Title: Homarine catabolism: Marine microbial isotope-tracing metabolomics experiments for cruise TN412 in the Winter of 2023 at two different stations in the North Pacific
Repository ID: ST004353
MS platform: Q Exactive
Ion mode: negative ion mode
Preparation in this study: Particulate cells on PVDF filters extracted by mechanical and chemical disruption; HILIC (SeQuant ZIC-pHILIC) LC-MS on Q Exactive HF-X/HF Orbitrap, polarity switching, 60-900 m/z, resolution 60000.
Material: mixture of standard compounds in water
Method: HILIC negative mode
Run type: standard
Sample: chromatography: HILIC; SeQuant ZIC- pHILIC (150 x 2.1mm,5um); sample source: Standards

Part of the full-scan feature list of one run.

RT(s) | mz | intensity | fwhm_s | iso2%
131 | 101.023 | 2.1e6 | 6 | -
132 | 175.097 | 4.0e6 | 5 | -
132 | 61.987 | 2.8e6 | 16 | -
132 | 61.996 | 5.6e5 | 12 | -
132 | 287.078 | 4.6e5 | 6 | -
132 | 61.115 | 2.5e5 | 15 | -
132 | 137.023 | 4.2e7 | 5 | 1
132 | 93.033 | 1.7e7 | 5 | -
132 | 283.265 | 6.4e5 | 409 | -
133 | 91.021 | 8.1e5 | 5 | -
133 | 191.071 | 3.3e5 | 5 | -
134 | 115.075 | 3.4e5 | 7 | -
135 | 73.028 | 7.6e5 | 6 | -
136 | 201.076 | 7.6e5 | 4 | -
137 | 161.081 | 2.5e7 | 4 | -
137 | 147.011 | 9.7e6 | 4 | 5
137 | 217.072 | 1.7e6 | 6 | -
137 | 61.001 | 5.5e5 | 134 | -
137 | 83.013 | 4.9e5 | 4 | -
137 | 271.083 | 4.8e5 | 4 | -
137 | 269.067 | 4.5e5 | 4 | -
137 | 206.082 | 4.1e5 | 4 | -
137 | 229.072 | 2.8e5 | 5 | -
137 | 71.013 | 2.4e5 | 5 | -
137 | 115.039 | 2.4e5 | 5 | -
138 | 99.008 | 3.5e7 | 4 | -
138 | 145.050 | 1.6e7 | 4 | -
138 | 101.023 | 6.9e6 | 4 | -
138 | 237.124 | 7.1e5 | 14 | -
140 | 61.002 | 2.3e5 | 3 | -
141 | 101.060 | 7.9e5 | 6 | -
142 | 131.070 | 4.2e6 | 7 | -
142 | 134.046 | 8.2e5 | 17 | -
142 | 85.028 | 4.7e5 | 12 | -
143 | 187.061 | 8.6e5 | 9 | -
145 | 61.017 | 2.2e5 | 5 | -
148 | 61.996 | 4.8e5 | 12 | -
152 | 106.040 | 2.5e5 | 9 | -
155 | 61.987 | 2.2e6 | 6 | -
158 | 61.987 | 2.2e6 | 4 | -
158 | 61.017 | 2.3e5 | 10 | -
162 | 147.065 | 1.4e6 | 24 | -
164 | 61.001 | 3.1e5 | 19 | -
166 | 61.987 | 2.5e6 | 7 | -
167 | 150.030 | 2.2e5 | 40 | -
175 | 125.035 | 2.8e6 | 38 | -
175 | 61.987 | 2.4e6 | 15 | -
178 | 241.083 | 5.0e5 | 37 | -
180 | 61.017 | 2.2e5 | 13 | -
182 | 121.028 | 6.0e5 | 14 | -
185 | 304.079 | 2.8e5 | 39 | -
188 | 103.039 | 3.8e5 | 6 | -
192 | 121.028 | 6.6e5 | 15 | -
192 | 61.996 | 5.4e5 | 15 | -
192 | 210.059 | 2.3e5 | 19 | -
193 | 149.027 | 3.4e6 | 44 | -
193 | 61.987 | 2.7e6 | 17 | -
193 | 80.964 | 7.4e5 | 132 | -
200 | 106.040 | 8.9e5 | 4 | -
200 | 83.024 | 2.8e5 | 5 | -
200 | 214.081 | 2.4e5 | 27 | -
205 | 103.039 | 8.8e5 | 43 | -
206 | 61.987 | 2.8e6 | 8 | -
209 | 138.066 | 2.8e5 | 19 | -
210 | 61.987 | 2.6e6 | 5 | -
216 | 214.081 | 2.3e5 | 7 | -
219 | 61.987 | 2.6e6 | 9 | -
221 | 106.040 | 3.6e5 | 10 | -
222 | 164.107 | 5.7e5 | 24 | -
226 | 61.001 | 4.7e5 | 17 | -
227 | 61.987 | 2.7e6 | 7 | -
232 | 134.046 | 4.0e6 | 31 | -
232 | 99.008 | 1.8e6 | 45 | -
233 | 131.034 | 7.0e5 | 43 | -
238 | 61.987 | 2.4e6 | 7 | -
238 | 135.050 | 2.5e5 | 29 | -
239 | 250.095 | 4.6e5 | 29 | -
239 | 106.040 | 4.2e5 | 5 | -
244 | 248.973 | 1.2e7 | 777 | -
246 | 103.039 | 1.0e6 | 19 | -
246 | 87.044 | 7.4e5 | 102 | -
246 | 117.055 | 4.6e5 | 37 | -
253 | 61.017 | 2.4e5 | 8 | -
253 | 83.024 | 2.3e5 | 5 | -
256 | 300.980 | 4.1e5 | 562 | -
261 | 61.002 | 2.7e5 | 5 | -
269 | 61.987 | 2.6e6 | 13 | -
271 | 135.944 | 3.4e5 | 221 | -
273 | 106.040 | 2.9e5 | 5 | -
274 | 61.987 | 2.4e6 | 6 | -
276 | 80.916 | 2.8e5 | 28 | -
278 | 78.918 | 2.3e5 | 27 | -
285 | 61.017 | 2.5e5 | 7 | -
286 | 135.030 | 3.0e6 | 18 | -
286 | 61.987 | 2.6e6 | 5 | -
289 | 214.080 | 2.7e5 | 248 | -
291 | 106.040 | 6.3e5 | 5 | -
293 | 61.017 | 2.6e5 | 16 | -
295 | 214.081 | 2.1e5 | 33 | -
299 | 61.987 | 2.5e6 | 6 | -
300 | 61.996 | 4.3e5 | 4 | -
305 | 61.987 | 2.6e6 | 6 | -
312 | 115.039 | 4.9e5 | 34 | -
314 | 61.987 | 2.6e6 | 6 | -
315 | 106.040 | 4.0e5 | 7 | -
321 | 197.042 | 2.2e5 | 21 | -
322 | 134.046 | 7.3e6 | 20 | -
330 | 106.040 | 5.2e5 | 5 | -
330 | 61.002 | 2.2e5 | 6 | -
336 | 61.987 | 2.7e6 | 25 | -
341 | 112.051 | 2.2e6 | 20 | -
342 | 106.040 | 8.8e5 | 4 | -
346 | 61.017 | 2.2e5 | 13 | -
347 | 126.904 | 2.5e7 | 11 | -
347 | 276.799 | 4.4e5 | 8 | -
347 | 188.905 | 6.3e5 | 11 | -
347 | 214.080 | 2.4e5 | 49 | -
356 | 61.987 | 2.9e6 | 5 | -
358 | 61.115 | 2.3e5 | 31 | -
359 | 73.028 | 4.4e6 | 29 | -
361 | 106.040 | 3.3e5 | 7 | -
364 | 61.002 | 2.4e5 | 9 | -
364 | 214.081 | 2.1e5 | 11 | -
370 | 106.040 | 3.8e5 | 6 | -
378 | 106.040 | 3.7e5 | 4 | -
386 | 61.017 | 2.2e5 | 7 | -
391 | 106.040 | 3.7e5 | 5 | -
392 | 61.987 | 2.5e6 | 39 | -
404 | 61.002 | 2.3e5 | 10 | -
405 | 106.040 | 4.0e5 | 6 | -
411 | 214.081 | 2.9e5 | 16 | -
411 | 187.061 | 2.6e5 | 21 | -
413 | 76.969 | 3.9e5 | 173 | -
421 | 61.001 | 5.0e5 | 51 | -
424 | 106.040 | 6.1e5 | 5 | -
424 | 83.024 | 2.5e5 | 5 | -
434 | 135.944 | 3.5e5 | 97 | -
434 | 214.081 | 2.8e5 | 8 | -
434 | 61.987 | 2.9e6 | 20 | -
435 | 61.017 | 3.8e5 | 5 | -
444 | 61.001 | 5.9e5 | 33 | -
447 | 61.987 | 3.5e6 | 14 | -
449 | 214.080 | 2.7e5 | 107 | -
450 | 115.075 | 2.4e5 | 128 | -
451 | 62.996 | 5.5e6 | 1372 | -
451 | 61.996 | 7.7e5 | 225 | -
451 | 118.941 | 3.8e5 | 14 | -
452 | 101.042 | 3.7e5 | 33 | -
453 | 182.049 | 2.1e6 | 15 | -
453 | 244.050 | 5.7e5 | 14 | -
454 | 101.023 | 2.0e8 | 38 | -
454 | 122.975 | 8.9e5 | 13 | -
454 | 95.951 | 8.3e5 | 13 | -
454 | 96.959 | 3.8e5 | 17 | -
454 | 152.001 | 2.4e5 | 15 | -
455 | 83.013 | 9.1e5 | 32 | -
456 | 101.005 | 3.9e5 | 16 | -
458 | 102.027 | 8.7e6 | 39 | -
461 | 117.018 | 3.7e5 | 73 | -
462 | 100.039 | 7.3e5 | 41 | -
462 | 101.286 | 2.1e5 | 7 | -
463 | 61.115 | 3.1e5 | 26 | -
463 | 101.004 | 3.1e5 | 30 | -
464 | 61.987 | 3.2e6 | 12 | -
464 | 166.054 | 2.5e6 | 586 | -
466 | 73.028 | 9.8e5 | 19 | -
466 | 172.957 | 2.4e5 | 63 | -
467 | 61.987 | 3.2e6 | 6 | -
467 | 101.043 | 2.4e5 | 8 | -
472 | 135.944 | 2.6e5 | 270 | -
473 | 249.977 | 2.7e5 | 44 | -
474 | 61.001 | 4.3e5 | 7 | -
477 | 61.987 | 3.0e6 | 24 | -
477 | 169.098 | 3.8e5 | 26 | -
478 | 305.124 | 2.2e5 | 29 | -
479 | 106.040 | 3.7e5 | 6 | -
488 | 130.086 | 1.1e6 | 13 | -
493 | 214.081 | 2.4e5 | 30 | -
494 | 111.019 | 6.5e6 | 14 | -
495 | 176.991 | 2.9e5 | 9 | -
495 | 155.009 | 9.7e6 | 13 | -
495 | 333.009 | 3.3e5 | 9 | -
501 | 148.043 | 6.3e5 | 11 | -
502 | 135.030 | 5.7e5 | 15 | -
502 | 214.080 | 2.4e5 | 73 | -
504 | 267.074 | 3.5e6 | 15 | -
505 | 172.007 | 6.3e6 | 11 | 5
508 | 128.034 | 7.2e6 | 12 | 1
508 | 61.987 | 2.8e6 | 38 | -
509 | 103.039 | 3.9e7 | 12 | 1
509 | 85.028 | 1.7e6 | 12 | -
509 | 61.017 | 3.1e5 | 13 | -
515 | 289.093 | 2.3e5 | 18 | -
525 | 61.017 | 2.1e5 | 8 | -
528 | 146.045 | 3.2e6 | 23 | 1
533 | 61.001 | 4.1e5 | 14 | -
537 | 61.987 | 2.4e6 | 4 | -
538 | 154.947 | 2.5e5 | 35 | -
539 | 172.957 | 6.5e5 | 35 | -
541 | 95.979 | 2.2e5 | 205 | -
542 | 89.023 | 3.2e5 | 11 | -
543 | 102.055 | 2.1e5 | 16 | -
547 | 61.996 | 4.9e5 | 5 | -
552 | 71.013 | 7.5e5 | 13 | -
553 | 137.035 | 7.7e6 | 11 | 1
554 | 93.045 | 5.6e6 | 11 | -
554 | 214.081 | 2.2e5 | 9 | -
556 | 61.996 | 4.7e5 | 11 | -
559 | 116.071 | 5.7e5 | 11 | -
561 | 128.071 | 6.8e5 | 10 | -
562 | 146.081 | 1.0e6 | 11 | -
563 | 76.969 | 4.8e5 | 145 | -
567 | 61.017 | 2.8e5 | 7 | -
568 | 61.001 | 3.3e5 | 5 | -
570 | 80.916 | 4.1e6 | 11 | -
570 | 78.918 | 3.5e6 | 11 | -
570 | 140.918 | 4.9e5 | 10 | -
571 | 142.916 | 5.4e5 | 10 | -
571 | 182.824 | 2.8e5 | 7 | -
571 | 252.884 | 2.6e5 | 11 | -
571 | 254.882 | 2.4e5 | 12 | -
577 | 289.093 | 7.6e5 | 13 | -
578 | 61.987 | 2.1e6 | 11 | -
580 | 233.103 | 1.8e6 | 13 | -
580 | 116.047 | 4.0e5 | 9 | -
582 | 114.055 | 5.0e5 | 10 | -
592 | 61.987 | 2.7e6 | 7 | -
592 | 162.959 | 3.8e5 | 13 | -
592 | 122.967 | 3.5e5 | 7 | -
592 | 228.932 | 3.2e5 | 4 | -
592 | 188.939 | 2.8e5 | 8 | -
592 | 214.080 | 2.7e5 | 95 | -
596 | 61.996 | 5.0e5 | 6 | -
596 | 61.002 | 2.9e5 | 5 | -
599 | 80.964 | 6.8e5 | 265 | -
599 | 209.090 | 5.2e5 | 15 | -
601 | 202.048 | 2.9e5 | 14 | -
602 | 187.108 | 6.4e6 | 12 | -
602 | 180.066 | 1.6e6 | 11 | -
602 | 361.074 | 2.4e5 | 10 | -
605 | 106.040 | 5.2e5 | 5 | -
605 | 61.996 | 4.7e5 | 5 | -
605 | 186.113 | 3.5e5 | 11 | -
605 | 142.086 | 2.6e5 | 11 | -
606 | 230.103 | 4.3e5 | 11 | -
608 | 252.085 | 2.3e5 | 10 | -
609 | 61.001 | 3.3e5 | 6 | -
610 | 214.081 | 2.5e5 | 36 | -
611 | 61.987 | 2.0e6 | 13 | -
616 | 106.040 | 4.6e5 | 8 | -
623 | 61.987 | 1.8e6 | 5 | -
623 | 216.124 | 2.6e5 | 11 | -
631 | 61.017 | 3.0e5 | 11 | -
632 | 219.087 | 4.0e6 | 12 | 1
632 | 61.987 | 1.9e6 | 6 | -
633 | 109.039 | 4.3e5 | 11 | -
634 | 61.987 | 2.0e6 | 5 | -
635 | 157.036 | 8.9e5 | 13 | -
636 | 164.038 | 1.7e6 | 12 | 5
637 | 106.040 | 5.9e5 | 6 | -
642 | 383.115 | 2.2e6 | 16 | -
645 | 405.097 | 2.8e5 | 15 | -
650 | 61.987 | 2.0e6 | 10 | -
650 | 154.947 | 3.6e5 | 18 | -
651 | 172.957 | 8.0e5 | 19 | -
653 | 61.017 | 2.3e5 | 6 | -
657 | 182.043 | 4.1e5 | 11 | -
658 | 61.987 | 3.7e6 | 4 | -
658 | 61.996 | 5.0e5 | 39 | -
658 | 100.985 | 2.6e5 | 4 | -
660 | 160.061 | 3.8e6 | 10 | 1
660 | 142.050 | 8.6e5 | 10 | -
660 | 116.071 | 3.4e5 | 10 | -
662 | 103.039 | 1.2e7 | 13 | 1
662 | 117.018 | 3.2e6 | 12 | -
662 | 203.056 | 2.1e6 | 11 | -
662 | 85.028 | 6.8e5 | 14 | -
662 | 429.102 | 2.4e5 | 9 | -
662 | 115.003 | 2.2e5 | 15 | -
663 | 225.038 | 8.3e5 | 14 | -
664 | 214.080 | 2.1e5 | 113 | -
665 | 106.040 | 2.6e5 | 6 | -
669 | 189.076 | 3.4e5 | 12 | -
670 | 61.115 | 2.1e5 | 44 | -
674 | 118.050 | 1.2e6 | 11 | -
679 | 154.947 | 3.4e5 | 29 | -
681 | 172.957 | 8.8e5 | 28 | -
683 | 89.023 | 3.8e5 | 14 | -
684 | 250.093 | 2.8e5 | 14 | -
688 | 61.017 | 2.5e5 | 6 | -
689 | 106.040 | 2.9e5 | 5 | -
695 | 154.061 | 2.7e6 | 16 | -
695 | 61.987 | 1.8e6 | 9 | -
695 | 130.050 | 1.6e6 | 10 | -
695 | 88.039 | 6.4e5 | 12 | -
696 | 171.006 | 7.6e5 | 12 | -
696 | 318.096 | 5.8e5 | 12 | -
696 | 130.061 | 3.1e5 | 11 | -
696 | 197.021 | 2.1e5 | 12 | -
697 | 61.996 | 5.1e5 | 28 | -
698 | 117.018 | 6.3e5 | 13 | -
701 | 288.120 | 3.9e6 | 12 | 2
701 | 118.050 | 1.6e6 | 12 | -
701 | 218.067 | 5.1e5 | 12 | -
701 | 240.049 | 3.6e5 | 16 | -
702 | 310.102 | 3.7e5 | 15 | -
707 | 187.061 | 1.8e6 | 14 | -
708 | 61.002 | 2.2e5 | 4 | -
709 | 61.987 | 1.8e6 | 14 | -
713 | 61.987 | 1.8e6 | 6 | -
717 | 94.989 | 1.1e6 | 17 | -
718 | 167.043 | 3.1e5 | 13 | -
719 | 145.061 | 2.1e6 | 12 | -
719 | 137.023 | 2.4e5 | 13 | -
720 | 173.045 | 2.9e6 | 13 | -
721 | 93.033 | 6.3e5 | 15 | -
722 | 61.987 | 1.8e6 | 12 | -
723 | 96.968 | 5.0e5 | 14 | -
724 | 131.045 | 1.2e6 | 12 | -
724 | 245.087 | 3.3e5 | 13 | -
724 | 174.048 | 2.8e5 | 12 | -
731 | 473.163 | 4.5e5 | 9 | -
732 | 61.987 | 1.7e6 | 7 | -
733 | 341.109 | 3.8e6 | 11 | 3
733 | 363.091 | 4.6e5 | 12 | -
734 | 404.105 | 5.5e5 | 12 | -
739 | 508.146 | 2.2e5 | 8 | -
740 | 124.006 | 4.7e5 | 10 | -
741 | 166.028 | 4.2e6 | 11 | 5
741 | 94.979 | 3.5e6 | 530 | -
741 | 172.957 | 9.4e5 | 23 | -
741 | 154.947 | 4.3e5 | 19 | -
741 | 188.011 | 3.6e5 | 11 | -
741 | 333.066 | 2.5e5 | 6 | -
741 | 170.984 | 2.4e5 | 10 | -
741 | 61.002 | 2.2e5 | 5 | -
741 | 76.969 | 4.9e5 | 200 | -
741 | 106.040 | 2.4e5 | 7 | -
742 | 61.987 | 2.2e6 | 7 | -
743 | 228.932 | 4.0e5 | 4 | -
743 | 214.081 | 2.1e5 | 16 | -
744 | 61.996 | 4.7e5 | 32 | -
748 | 104.034 | 1.1e6 | 13 | -
749 | 162.959 | 8.9e5 | 4 | -
749 | 228.932 | 7.4e5 | 4 | -
749 | 294.904 | 4.0e5 | 3 | -
749 | 400.868 | 3.1e5 | 4 | -
750 | 61.987 | 3.7e6 | 8 | -
750 | 122.967 | 1.3e6 | 4 | -
750 | 100.984 | 1.2e6 | 4 | -
750 | 188.939 | 8.7e5 | 4 | -
750 | 166.957 | 5.0e5 | 4 | -
750 | 80.011 | 3.9e5 | 4 | -
750 | 334.897 | 2.6e5 | 5 | -
750 | 146.965 | 2.5e5 | 4 | -
751 | 306.077 | 9.5e5 | 12 | -
752 | 90.970 | 3.5e5 | 112 | -
756 | 61.996 | 4.6e5 | 26 | -
756 | 375.042 | 2.9e5 | 22 | -
757 | 128.034 | 4.8e5 | 5 | -
757 | 168.027 | 4.2e5 | 10 | -
759 | 146.045 | 3.9e6 | 11 | 1
759 | 102.055 | 5.5e5 | 11 | -
761 | 61.987 | 3.2e6 | 8 | -
761 | 162.959 | 2.1e6 | 4 | -
761 | 122.967 | 1.2e6 | 4 | -
761 | 100.984 | 1.2e6 | 4 | -
761 | 188.939 | 1.0e6 | 6 | -
761 | 166.957 | 5.6e5 | 5 | -
761 | 80.011 | 3.9e5 | 4 | -
761 | 144.975 | 2.6e5 | 5 | -
763 | 203.056 | 6.1e5 | 10 | -
763 | 106.040 | 2.1e5 | 6 | -
764 | 96.968 | 4.1e5 | 14 | -
765 | 353.060 | 1.4e6 | 18 | 10
765 | 244.059 | 3.3e5 | 11 | -
765 | 78.958 | 2.8e5 | 13 | -
765 | 182.058 | 2.7e5 | 11 | -
765 | 131.082 | 1.6e6 | 10 | -
765 | 196.070 | 2.4e5 | 11 | -
766 | 174.088 | 1.3e6 | 10 | -
768 | 134.046 | 9.1e5 | 18 | -
768 | 91.021 | 2.1e5 | 82 | -
770 | 106.040 | 4.8e5 | 5 | -
771 | 61.017 | 2.3e5 | 8 | -
773 | 132.029 | 4.0e6 | 10 | -
773 | 88.039 | 4.5e5 | 11 | -
774 | 154.011 | 3.2e5 | 11 | -
776 | 61.987 | 1.5e6 | 11 | -
780 | 267.048 | 1.6e6 | 11 | 8
780 | 289.030 | 3.9e5 | 13 | 10
790 | 271.105 | 3.1e5 | 11 | -
792 | 61.987 | 1.5e6 | 6 | -
794 | 94.992 | 2.0e5 | 40 | -
795 | 139.000 | 5.4e5 | 10 | -
796 | 239.017 | 1.1e6 | 11 | 10
796 | 61.001 | 5.7e5 | 22 | -
796 | 260.999 | 3.9e5 | 14 | -
797 | 117.018 | 7.0e7 | 9 | 1
797 | 73.028 | 6.3e6 | 9 | -
